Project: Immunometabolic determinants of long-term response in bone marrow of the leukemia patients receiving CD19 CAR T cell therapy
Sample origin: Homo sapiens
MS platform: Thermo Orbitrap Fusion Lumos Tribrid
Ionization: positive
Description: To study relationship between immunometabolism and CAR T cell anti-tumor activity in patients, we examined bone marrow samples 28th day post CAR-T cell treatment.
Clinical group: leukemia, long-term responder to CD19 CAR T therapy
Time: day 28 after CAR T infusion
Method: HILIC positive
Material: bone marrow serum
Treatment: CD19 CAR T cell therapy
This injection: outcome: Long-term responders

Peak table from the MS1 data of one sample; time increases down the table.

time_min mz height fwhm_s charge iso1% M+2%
4.69 108.056 2.3e6 8 - - -
4.73 234.043 2.6e6 15 - - -
4.76 108.056 2.7e6 4 - - -
4.79 74.096 8.4e6 28 - - -
4.80 122.096 3.2e6 11 - - -
4.81 125.071 2.1e6 12 - - -
4.87 114.066 4.2e6 3 - - -
4.87 108.056 3.1e6 17 - - -
4.88 125.071 2.2e6 13 - - -
4.89 83.060 2.5e6 19 - - -
4.93 125.107 2.8e6 6 - - -
4.96 124.087 4.5e6 50 1 6 -
5.00 83.060 2.4e6 5 - - -
5.02 480.345 3.4e6 30 - - -
5.02 125.107 2.4e6 10 - - -
5.05 114.066 2.2e6 2 - - -
5.06 83.060 2.1e6 4 - - -
5.08 111.055 8.3e6 39 - - -
5.09 448.342 3.0e6 4 1 26 -
5.11 428.373 5.5e6 4 1 27 -
5.12 74.096 1.2e7 21 - - -
5.13 426.358 4.6e7 4 1 27 -
5.13 568.339 2.3e6 25 - - -
5.17 424.342 3.0e7 4 1 26 -
5.17 342.264 3.1e6 9 - - -
5.19 400.342 2.1e7 4 1 23 3
5.21 398.326 5.7e6 4 1 24 -
5.21 108.056 2.4e6 5 - - -
5.21 178.289 2.1e6 10 - - -
5.26 370.295 7.6e6 4 1 23 -
5.26 372.311 3.7e6 4 1 28 -
5.26 731.604 2.4e6 5 1 36 -
5.27 729.590 4.8e6 4 1 43 -
5.29 703.574 2.3e7 3 1 46 10
5.29 316.248 1.2e7 5 1 18 3
5.30 701.559 1.4e7 3 1 41 -
5.30 368.280 6.1e6 3 1 22 -
5.30 496.297 3.3e6 13 1 21 -
5.30 496.306 3.0e6 11 - - -
5.31 496.383 3.0e6 11 - - -
5.31 178.288 2.5e6 5 - - -
5.32 675.543 4.3e6 3 1 40 11
5.32 499.348 3.0e6 15 1 14 -
5.34 494.325 1.3e7 11 1 28 -
5.34 508.376 5.7e6 6 1 25 -
5.34 482.324 5.6e6 11 1 29 6
5.34 247.167 4.4e6 26 - - -
5.34 356.279 2.2e6 4 1 29 -
5.35 344.279 6.3e6 3 1 22 -
5.36 342.264 8.6e6 4 1 19 -
5.36 482.360 5.8e6 9 1 27 -
5.36 506.360 2.7e6 4 1 33 -
5.38 468.308 6.1e6 8 1 25 6
5.39 111.055 1.0e7 16 - - -
5.39 174.103 4.7e6 5 1 13 -
5.40 480.345 2.9e7 3 1 26 -
5.40 302.215 2.0e6 3 - - -
5.44 184.073 1.4e7 6 1 5 -
5.44 550.386 3.4e6 3 1 24 -
5.44 316.248 1.7e7 6 1 19 -
5.44 568.339 1.1e7 4 1 37 -
5.44 328.248 2.8e6 6 1 18 -
5.44 570.355 2.6e6 4 1 37 -
5.45 544.340 8.0e7 3 1 32 -
5.46 524.371 4.1e8 3 1 29 5
5.46 546.354 1.2e7 3 1 31 -
5.46 582.424 4.6e6 3 1 40 -
5.47 522.355 2.6e8 3 1 30 -
5.47 580.409 2.7e6 3 - - -
5.48 510.355 2.7e7 3 1 30 4
5.48 314.233 8.6e6 6 1 19 -
5.48 542.323 3.1e6 3 1 43 -
5.49 520.340 2.6e8 3 1 31 -
5.49 510.392 4.0e6 2 - - -
5.49 578.393 3.3e6 3 - - -
5.49 508.340 3.2e6 3 - - -
5.50 496.340 1.5e9 3 1 26 5
5.50 178.287 4.3e6 3 - - -
5.50 104.107 4.1e6 4 - - -
5.50 478.330 3.7e6 3 1 39 -
5.50 124.084 3.2e6 3 - - -
5.50 464.314 2.6e6 3 - - -
5.51 554.393 1.7e7 3 1 27 -
5.51 508.376 1.4e7 3 1 27 -
5.51 518.323 1.3e7 4 1 27 -
5.51 178.291 6.8e6 3 - - -
5.52 494.325 4.1e7 3 1 25 -
5.52 438.298 3.8e6 2 - - -
5.53 482.325 2.0e7 2 1 25 5
5.54 94.065 4.0e7 3 1 6 -
5.54 482.361 3.3e7 3 1 26 4
5.54 111.055 1.0e7 11 - - -
5.55 512.334 2.8e6 6 1 29 -
5.56 468.308 2.0e7 3 1 24 4
5.57 526.293 5.2e6 2 1 28 -
5.58 502.293 1.1e7 2 1 26 -
5.58 247.144 5.2e6 5 1 16 -
5.59 480.308 9.0e6 2 1 26 -
5.61 478.293 1.2e7 2 1 26 -
5.61 310.201 4.0e6 4 1 18 -
5.61 585.271 2.3e6 5 1 41 8
5.61 454.293 1.3e7 2 1 24 3
5.62 288.217 1.1e7 3 1 16 1
5.63 86.096 1.4e7 2 1 7 -
5.65 86.096 1.8e7 2 1 5 -
5.66 74.096 1.1e7 12 - - -
5.66 459.251 2.8e6 3 1 24 -
5.68 512.334 4.4e6 5 1 28 -
5.71 74.096 1.1e7 7 1 5 -
5.71 118.123 3.1e6 20 - - -
5.72 286.201 1.6e7 3 1 16 1
5.73 248.075 2.5e6 5 1 9 -
5.74 226.094 8.9e6 5 1 8 -
5.74 152.057 4.8e6 5 1 5 -
5.75 247.167 4.6e6 8 1 12 -
5.76 414.300 7.9e6 3 1 27 -
5.76 105.110 7.5e6 2 - - -
5.76 450.321 3.2e6 3 1 33 -
5.76 432.311 3.2e6 3 1 27 -
5.81 104.107 7.2e8 3 1 0 -
5.81 105.110 4.2e7 3 1 1 -
5.84 260.186 4.6e6 3 1 13 -
5.87 74.096 8.0e6 8 - - -
5.88 137.046 6.9e6 5 1 6 -
5.92 104.107 3.5e7 2 - - -
6.01 280.154 2.1e6 3 1 16 -
6.03 74.096 2.4e6 3 - - -
6.13 265.118 5.6e6 2 1 13 1
6.20 173.129 2.1e6 4 1 7 -
6.21 265.118 4.0e6 2 1 12 -
6.24 132.102 6.5e6 4 1 6 -
6.26 264.160 1.5e7 25 1 16 1
6.28 118.123 5.9e6 6 1 7 -
6.32 232.154 1.8e7 4 1 12 1
6.34 267.059 3.0e6 4 1 8 -
6.35 142.086 4.2e6 4 1 7 -
6.36 103.087 3.5e6 3 1 5 -
6.38 106.086 2.6e6 11 1 5 -
6.42 265.177 2.9e6 12 1 13 -
6.47 110.060 6.8e6 3 1 6 -
6.47 137.071 4.1e6 3 1 7 -
6.47 158.118 3.5e6 4 1 8 -
6.52 171.113 1.7e7 5 1 8 -
6.53 167.090 9.9e7 5 1 8 -
6.53 166.086 8.7e7 5 - - -
6.53 121.084 4.7e7 3 1 7 -
6.53 120.081 4.3e7 2 - - -
6.53 104.058 5.8e6 5 1 7 2
6.53 103.054 5.2e6 5 - - -
6.54 188.071 5.0e7 4 1 12 1
6.54 205.097 4.5e7 3 1 11 1
6.54 227.079 6.0e6 3 1 11 -
6.54 118.065 5.5e6 3 - - -
6.54 146.060 3.2e6 4 1 8 -
6.54 159.092 3.0e6 4 1 10 -
6.54 144.081 2.3e6 3 1 16 -
6.55 120.081 3.7e7 5 - - -
6.55 121.084 3.1e7 2 - - -
6.56 167.163 8.8e6 7 - - -
6.56 159.113 2.0e6 6 - - -
6.61 144.102 6.6e8 5 1 0 -
6.61 145.105 4.9e7 5 1 2 -
6.61 132.102 4.3e7 7 1 7 -
6.61 86.096 1.3e7 7 1 7 -
6.61 202.155 7.6e6 6 1 10 -
6.61 209.092 4.0e6 4 1 10 -
6.61 182.058 2.8e6 4 1 7 7
6.62 287.197 1.8e7 3 1 15 2
6.63 118.086 1.3e8 2 1 4 -
6.63 261.181 6.3e6 4 1 16 -
6.63 140.068 6.1e6 3 - - -
6.66 218.139 2.9e7 4 1 10 1
6.66 130.086 2.7e7 6 1 6 -
6.66 84.081 4.6e6 7 1 5 -
6.68 119.089 2.4e7 6 1 2 -
6.68 184.090 2.9e6 5 1 9 5
6.70 118.086 4.5e8 5 1 5 -
6.70 140.068 1.8e7 4 1 5 -
6.70 235.165 6.6e6 3 1 11 -
6.70 257.147 5.6e6 4 1 11 -
6.71 176.139 3.7e6 5 1 7 -
6.74 118.086 1.5e8 3 - - -
6.79 132.102 4.1e7 6 1 7 -
6.79 86.096 1.9e7 3 1 6 -
6.79 220.108 3.6e6 6 1 13 4
6.80 89.035 2.7e6 5 - - -
6.80 84.911 2.4e6 2 - - -
6.81 106.086 4.2e6 7 1 5 -
6.82 86.909 4.6e6 2 - - -
6.83 84.911 1.1e7 3 - - -
6.84 86.909 3.8e6 2 - - -
6.85 156.042 1.2e7 2 1 5 8
6.85 182.058 6.4e6 3 1 6 5
6.85 112.896 3.3e6 5 - - -
6.85 208.014 2.4e6 3 - - -
6.86 414.897 3.0e6 6 1 9 24
6.86 308.850 2.2e6 6 - - -
6.88 166.951 6.0e6 6 1 4 16
6.89 234.917 2.1e8 5 1 4 22
6.89 332.894 2.1e8 5 1 7 28
